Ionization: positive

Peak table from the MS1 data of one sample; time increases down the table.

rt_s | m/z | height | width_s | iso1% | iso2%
126 | 155.004 | 6.1e0 | 9 | - | -
126 | 111.983 | 6.1e0 | 4 | - | -
128 | 334.161 | 4.0e1 | 2 | - | -
128 | 100.508 | 9.1e0 | 5 | - | -
129 | 130.970 | 3.9e1 | 4 | - | -
129 | 112.022 | 9.1e0 | 3 | - | -
129 | 139.023 | 6.1e0 | 4 | - | -
130 | 123.045 | 1.8e1 | 3 | - | -
130 | 260.167 | 9.3e0 | 2 | - | -
131 | 114.976 | 1.2e1 | 6 | - | -
131 | 114.055 | 6.1e0 | 3 | - | -
131 | 261.148 | 5.3e1 | 2 | - | -
132 | 139.973 | 8.1e0 | 4 | - | -
132 | 102.016 | 1.2e1 | 6 | - | -
133 | 568.136 | 3.3e1 | 2 | - | -
133 | 152.058 | 6.1e0 | 3 | - | -
133 | 307.080 | 1.3e1 | 5 | - | -
133 | 142.960 | 9.1e0 | 4 | - | -
133 | 156.975 | 7.1e0 | 6 | - | -
134 | 150.054 | 1.3e1 | 4 | - | -
134 | 102.090 | 1.3e1 | 10 | - | -
135 | 114.972 | 1.0e1 | 5 | - | -
138 | 179.074 | 9.1e0 | 3 | - | -
140 | 186.957 | 2.8e1 | 16 | - | -
140 | 143.962 | 8.9e0 | 4 | - | -
140 | 310.160 | 7.2e0 | 3 | - | -
140 | 221.045 | 7.1e0 | 5 | - | -
141 | 128.951 | 3.9e1 | 19 | - | -
141 | 112.015 | 6.1e0 | 8 | - | -
141 | 139.986 | 8.6e0 | 4 | - | -
142 | 158.003 | 2.8e1 | 11 | - | -
143 | 215.131 | 1.1e1 | 3 | - | -
143 | 114.974 | 1.5e1 | 6 | - | -
143 | 304.148 | 7.1e0 | 4 | - | -
144 | 102.093 | 1.5e1 | 7 | - | -
144 | 117.934 | 1.0e1 | 10 | - | -
146 | 321.098 | 2.6e1 | 4 | - | -
146 | 141.960 | 5.0e1 | 21 | - | -
146 | 305.123 | 2.7e1 | 3 | - | -
146 | 130.011 | 9.1e0 | 4 | - | -
148 | 102.088 | 1.0e1 | 5 | - | -
148 | 208.945 | 8.5e0 | 4 | - | -
148 | 322.107 | 6.1e0 | 6 | - | -
149 | 111.015 | 1.7e1 | 5 | - | -
149 | 102.014 | 1.2e1 | 9 | - | -
149 | 115.964 | 1.3e1 | 6 | - | -
151 | 102.096 | 9.1e0 | 5 | - | -
151 | 185.990 | 6.3e0 | 4 | - | -
152 | 180.082 | 8.1e0 | 2 | - | -
153 | 322.205 | 2.3e1 | 3 | - | -
153 | 102.091 | 1.1e1 | 5 | - | -
154 | 103.050 | 2.8e1 | 3 | - | -
154 | 149.063 | 2.4e1 | 4 | - | -
154 | 111.020 | 1.5e1 | 5 | - | -
155 | 140.964 | 7.1e0 | 5 | - | -
156 | 112.963 | 1.1e1 | 4 | - | -
156 | 110.018 | 8.1e0 | 5 | - | -
157 | 338.099 | 2.6e1 | 2 | - | -
157 | 158.004 | 2.3e1 | 8 | - | -
157 | 157.135 | 6.1e0 | 4 | - | -
158 | 141.957 | 5.2e1 | 11 | - | -
159 | 156.966 | 1.0e1 | 10 | - | -
159 | 308.079 | 6.1e0 | 4 | - | -
159 | 384.113 | 4.6e1 | 2 | - | -
160 | 112.959 | 1.0e1 | 3 | - | -
160 | 166.086 | 1.7e1 | 2 | - | -
161 | 130.007 | 1.1e1 | 12 | - | -
161 | 182.966 | 9.5e0 | 5 | - | -
162 | 145.942 | 8.1e0 | 6 | - | -
163 | 111.020 | 2.1e1 | 7 | - | -
163 | 405.148 | 8.1e0 | 4 | - | -
164 | 112.015 | 6.1e0 | 7 | - | -
166 | 177.055 | 7.1e0 | 4 | - | -
167 | 308.092 | 2.8e1 | 4 | - | -
167 | 102.093 | 1.0e1 | 9 | - | -
167 | 139.027 | 9.1e0 | 8 | - | -
167 | 154.982 | 8.1e0 | 5 | - | -
167 | 102.011 | 1.4e1 | 5 | - | -
167 | 184.972 | 7.1e0 | 7 | - | -
168 | 113.964 | 5.5e1 | 27 | - | -
168 | 110.016 | 1.1e1 | 3 | - | -
168 | 158.079 | 1.2e1 | 3 | - | -
169 | 182.986 | 7.1e0 | 5 | - | -
169 | 433.228 | 7.1e0 | 4 | - | -
170 | 158.002 | 2.8e1 | 4 | - | -
170 | 145.931 | 1.3e1 | 5 | - | -
170 | 100.508 | 1.1e1 | 9 | - | -
170 | 143.958 | 9.8e0 | 7 | - | -
170 | 142.964 | 8.1e0 | 4 | - | -
170 | 112.015 | 7.0e0 | 4 | - | -
171 | 259.039 | 2.6e1 | 3 | - | -
171 | 111.982 | 1.2e1 | 6 | - | -
171 | 115.966 | 1.1e1 | 9 | - | -
172 | 203.137 | 4.8e1 | 4 | - | -
172 | 322.081 | 6.1e0 | 4 | - | -
173 | 158.006 | 2.7e1 | 16 | - | -
174 | 189.125 | 2.0e1 | 3 | - | -
174 | 114.972 | 1.3e1 | 11 | - | -
174 | 155.006 | 6.1e0 | 8 | - | -
174 | 231.174 | 4.1e1 | 3 | - | -
